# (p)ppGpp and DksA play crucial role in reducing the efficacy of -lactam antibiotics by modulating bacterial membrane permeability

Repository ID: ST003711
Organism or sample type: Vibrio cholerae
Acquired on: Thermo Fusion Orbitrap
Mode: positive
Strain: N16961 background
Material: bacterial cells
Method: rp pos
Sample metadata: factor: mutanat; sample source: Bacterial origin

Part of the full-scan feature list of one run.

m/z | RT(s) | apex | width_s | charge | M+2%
317.136 | 513 | 8.7e3 | 7 | - | -
142.949 | 513 | 6.8e3 | 113 | - | -
104.079 | 513 | 5.7e3 | 59 | - | -
150.016 | 513 | 4.6e3 | 32 | - | -
151.097 | 513 | 4.3e3 | 11 | - | -
471.126 | 515 | 2.3e4 | 7 | - | -
251.125 | 515 | 1.8e4 | 18 | - | -
992.493 | 515 | 1.2e4 | 11 | - | -
405.246 | 515 | 1.2e4 | 7 | - | -
257.078 | 515 | 1.1e4 | 9 | - | -
159.982 | 515 | 1.0e4 | 83 | - | -
133.959 | 515 | 8.0e3 | 83 | - | -
277.105 | 515 | 5.6e3 | 11 | - | -
175.075 | 517 | 1.2e4 | 9 | - | -
333.300 | 517 | 1.2e4 | 477 | - | -
131.961 | 517 | 9.5e3 | 71 | - | -
171.102 | 517 | 9.3e3 | 30 | - | -
235.095 | 517 | 8.4e3 | 30 | - | -
217.107 | 517 | 7.7e3 | 87 | - | -
158.963 | 517 | 6.9e3 | 71 | - | -
185.081 | 517 | 6.5e3 | 21 | - | -
299.126 | 517 | 6.0e3 | 11 | - | -
306.243 | 517 | 5.6e3 | 21 | - | -
345.195 | 517 | 4.9e3 | 11 | - | -
279.272 | 517 | 4.1e3 | 16 | - | -
280.097 | 517 | 3.8e3 | 16 | - | -
205.086 | 518 | 1.2e4 | 16 | - | -
82.945 | 518 | 7.5e3 | 112 | - | -
259.094 | 518 | 6.5e3 | 12 | - | -
275.089 | 518 | 6.0e3 | 11 | - | -
88.084 | 518 | 5.8e3 | 18 | - | -
178.964 | 518 | 5.1e3 | 60 | - | -
139.075 | 520 | 3.0e4 | 41 | - | -
195.138 | 520 | 2.5e4 | 18 | - | -
217.120 | 520 | 1.6e4 | 9 | - | -
252.189 | 520 | 4.6e3 | 28 | - | -
117.102 | 520 | 4.4e3 | 18 | - | -
145.122 | 522 | 2.4e4 | 7 | - | -
154.956 | 522 | 1.1e4 | 76 | - | -
197.115 | 522 | 9.2e3 | 105 | - | -
149.133 | 522 | 5.9e3 | 14 | - | -
197.190 | 522 | 4.1e3 | 18 | - | -
759.183 | 524 | 2.3e4 | 12 | 1 | -
309.227 | 524 | 1.3e4 | 7 | - | -
331.209 | 524 | 1.2e4 | 7 | - | -
266.139 | 525 | 2.9e4 | 7 | - | -
203.107 | 525 | 2.6e4 | 7 | - | -
123.081 | 525 | 8.3e3 | 101 | - | -
217.144 | 525 | 7.8e3 | 21 | - | -
216.129 | 525 | 6.7e3 | 101 | - | -
165.925 | 525 | 5.5e3 | 35 | - | -
175.112 | 525 | 4.9e3 | 11 | - | -
109.065 | 527 | 8.3e3 | 218 | - | -
225.148 | 527 | 6.0e3 | 16 | - | -
319.142 | 527 | 5.2e3 | 37 | - | -
327.251 | 527 | 4.3e3 | 12 | - | -
261.110 | 529 | 3.1e4 | 11 | - | -
239.128 | 529 | 2.1e4 | 12 | - | -
80.948 | 529 | 2.0e4 | 128 | - | -
205.120 | 529 | 1.5e4 | 9 | - | -
151.075 | 529 | 1.3e4 | 11 | - | -
335.110 | 529 | 1.0e4 | 11 | - | -
207.159 | 529 | 1.0e4 | 11 | - | -
237.183 | 529 | 7.9e3 | 161 | - | -
179.107 | 531 | 2.5e4 | 7 | - | -
315.134 | 531 | 1.6e4 | 7 | - | -
288.253 | 531 | 1.5e4 | 7 | - | -
291.120 | 531 | 1.5e4 | 11 | - | -
442.301 | 531 | 9.9e3 | 151 | - | -
207.063 | 531 | 8.1e3 | 27 | - | -
161.970 | 531 | 5.5e3 | 11 | - | -
142.035 | 531 | 4.9e3 | 7 | - | -
154.965 | 531 | 4.7e3 | 46 | - | -
183.099 | 533 | 2.7e4 | 7 | - | -
155.107 | 533 | 2.7e4 | 41 | - | -
197.117 | 533 | 2.4e4 | 7 | - | -
214.090 | 533 | 2.3e4 | 7 | - | -
294.170 | 533 | 1.9e4 | 9 | - | -
181.122 | 533 | 1.1e4 | 44 | - | -
118.069 | 533 | 9.4e3 | 64 | - | -
263.125 | 533 | 8.8e3 | 35 | - | -
225.148 | 533 | 8.6e3 | 16 | - | -
185.081 | 533 | 8.4e3 | 27 | - | -
295.225 | 533 | 5.8e3 | 18 | - | -
137.030 | 533 | 5.4e3 | 18 | - | -
223.095 | 533 | 4.7e3 | 21 | - | -
293.136 | 534 | 2.2e4 | 14 | - | -
177.089 | 534 | 1.5e4 | 9 | - | -
120.981 | 534 | 1.2e4 | 43 | - | -
306.300 | 534 | 8.0e3 | 39 | - | -
105.040 | 534 | 8.0e3 | 128 | - | -
158.963 | 534 | 6.3e3 | 14 | - | -
394.347 | 534 | 6.3e3 | 193 | - | -
143.959 | 534 | 5.9e3 | 53 | - | -
772.170 | 536 | 2.8e4 | 7 | - | -
205.143 | 536 | 2.7e4 | 5 | - | -
194.118 | 536 | 1.8e4 | 50 | - | -
240.165 | 536 | 1.4e4 | 145 | - | -
273.242 | 536 | 1.3e4 | 348 | - | -
166.086 | 536 | 8.3e3 | 11 | - | -
149.096 | 536 | 7.7e3 | 14 | - | -
307.152 | 536 | 7.6e3 | 23 | - | -
158.013 | 536 | 6.0e3 | 99 | - | -
401.160 | 538 | 3.0e4 | 7 | - | -
207.099 | 538 | 2.4e4 | 9 | - | -
167.107 | 538 | 2.4e4 | 55 | - | -
217.120 | 538 | 2.2e4 | 9 | - | -
455.131 | 538 | 2.0e4 | 7 | - | -
183.137 | 538 | 1.9e4 | 16 | - | -
185.117 | 538 | 1.9e4 | 9 | - | -
144.138 | 538 | 1.5e4 | 57 | - | -
277.105 | 538 | 1.1e4 | 7 | - | -
269.211 | 538 | 9.9e3 | 21 | - | -
311.147 | 538 | 8.9e3 | 18 | - | -
118.094 | 538 | 8.8e3 | 30 | - | -
139.050 | 538 | 5.6e3 | 19 | - | -
169.047 | 538 | 5.2e3 | 23 | - | -
127.979 | 538 | 5.1e3 | 9 | - | -
133.962 | 538 | 5.0e3 | 12 | - | -
255.059 | 540 | 2.7e4 | 43 | - | -
419.170 | 540 | 2.7e4 | 7 | - | -
255.113 | 540 | 2.1e4 | 9 | - | -
187.133 | 540 | 1.3e4 | 27 | - | -
283.118 | 540 | 1.2e4 | 7 | - | -
275.125 | 540 | 1.1e4 | 21 | - | -
311.256 | 540 | 7.4e3 | 98 | - | -
81.053 | 540 | 6.4e3 | 37 | - | -
186.222 | 540 | 4.5e3 | 11 | - | -
203.107 | 541 | 2.7e4 | 11 | - | -
113.107 | 541 | 1.5e4 | 255 | - | -
239.128 | 541 | 9.4e3 | 9 | - | -
175.985 | 541 | 9.3e3 | 122 | - | -
162.974 | 541 | 8.8e3 | 69 | - | -
249.148 | 541 | 7.8e3 | 14 | - | -
172.979 | 541 | 7.3e3 | 74 | - | -
282.279 | 541 | 6.7e3 | 25 | - | -
154.965 | 541 | 5.8e3 | 11 | - | -
218.028 | 541 | 5.6e3 | 35 | - | -
130.963 | 543 | 1.7e4 | 96 | - | -
189.089 | 543 | 1.2e4 | 7 | - | -
307.115 | 543 | 1.2e4 | 16 | - | -
165.091 | 543 | 1.0e4 | 20 | - | -
235.130 | 543 | 9.8e3 | 37 | - | -
159.969 | 543 | 7.8e3 | 92 | - | -
243.099 | 543 | 7.4e3 | 23 | - | -
225.089 | 543 | 7.0e3 | 11 | - | -
130.086 | 543 | 5.5e3 | 18 | - | -
205.122 | 543 | 5.3e3 | 21 | - | -
229.120 | 545 | 1.9e4 | 7 | - | -
367.269 | 545 | 1.5e4 | 7 | - | -
341.266 | 545 | 9.2e3 | 105 | - | -
209.190 | 545 | 7.4e3 | 23 | - | -
122.930 | 545 | 6.1e3 | 64 | - | -
253.216 | 545 | 5.6e3 | 25 | - | -
167.068 | 545 | 4.5e3 | 11 | - | -
179.104 | 547 | 1.6e4 | 9 | - | -
389.251 | 547 | 1.1e4 | 7 | - | -
163.112 | 547 | 1.0e4 | 14 | - | -
144.981 | 547 | 6.8e3 | 142 | - | -
303.120 | 547 | 6.0e3 | 12 | - | -
318.144 | 547 | 5.4e3 | 16 | - | -
181.050 | 549 | 1.7e4 | 7 | - | -
173.079 | 549 | 6.8e3 | 103 | - | -
401.160 | 550 | 3.0e4 | 11 | - | -
184.058 | 550 | 2.8e4 | 137 | - | -
279.120 | 550 | 2.4e4 | 12 | - | -
115.112 | 550 | 1.9e4 | 18 | - | -
251.128 | 550 | 1.2e4 | 9 | - | -
265.141 | 550 | 1.1e4 | 35 | - | -
288.181 | 550 | 9.6e3 | 16 | - | -
335.184 | 550 | 8.7e3 | 18 | - | -
191.164 | 552 | 2.9e4 | 7 | - | -
193.122 | 552 | 2.2e4 | 27 | - | -
235.133 | 552 | 1.2e4 | 25 | - | -
233.077 | 552 | 7.0e3 | 27 | - | -
189.127 | 552 | 6.0e3 | 14 | - | -
306.243 | 552 | 5.2e3 | 14 | - | -
209.115 | 554 | 3.0e4 | 21 | - | -
195.102 | 554 | 2.7e4 | 9 | - | -
455.225 | 554 | 2.0e4 | 7 | - | -
305.136 | 554 | 1.9e4 | 11 | - | -
229.180 | 554 | 9.8e3 | 12 | - | -
457.350 | 554 | 5.8e3 | 18 | - | -
243.195 | 556 | 2.1e4 | 9 | - | -
299.125 | 556 | 1.4e4 | 16 | - | -
237.149 | 556 | 9.0e3 | 14 | - | -
452.277 | 556 | 8.9e3 | 12 | - | -
426.160 | 556 | 8.1e3 | 9 | - | -
288.225 | 556 | 6.5e3 | 18 | - | -
149.133 | 556 | 5.5e3 | 30 | - | -
121.101 | 557 | 1.3e4 | 257 | - | -
185.096 | 557 | 1.3e4 | 11 | - | -
137.096 | 557 | 1.1e4 | 64 | - | -
231.100 | 557 | 9.7e3 | 27 | - | -
241.180 | 557 | 8.8e3 | 21 | - | -
302.144 | 557 | 8.4e3 | 87 | - | -
207.138 | 557 | 8.2e3 | 48 | - | -
231.136 | 557 | 6.5e3 | 18 | - | -
261.146 | 559 | 3.0e4 | 9 | - | -
120.981 | 559 | 1.1e4 | 21 | - | -
